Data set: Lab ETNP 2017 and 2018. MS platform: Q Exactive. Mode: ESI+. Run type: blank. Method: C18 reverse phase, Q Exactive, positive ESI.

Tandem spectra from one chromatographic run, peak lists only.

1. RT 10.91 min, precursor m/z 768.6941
216.164 (2), 240.855 (2), 258.884 (3), 431.361 (20), 503.399 (2), 569.501 (16), 757.421 (3), 768.696 (100)

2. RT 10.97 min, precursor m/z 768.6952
94.055 (2), 122.866 (2), 184.903 (2), 431.361 (23), 569.502 (16), 768.696 (100)

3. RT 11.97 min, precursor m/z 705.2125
91.057 (100), 223.064 (30), 299.061 (30), 300.062 (34), 301.059 (36), 356.071 (45), 357.068 (53), 358.069 (42), 360.029 (29), 361.026 (40)

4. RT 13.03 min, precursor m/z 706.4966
327.078 (9), 383.141 (27), 439.204 (55), 473.689 (4), 478.046 (4), 495.266 (100), 551.249 (5), 551.329 (49), 607.392 (54), 663.458 (35)

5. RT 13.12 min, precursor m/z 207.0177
115.964 (100), 116.972 (9), 133.975 (47), 156.991 (10), 165.991 (8), 184.002 (14)

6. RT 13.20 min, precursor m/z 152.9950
88.004 (18), 88.952 (16), 89.002 (100), 98.007 (56), 100.014 (36), 111.968 (59), 112.018 (37), 117.960 (30), 129.979 (31), 135.970 (19)
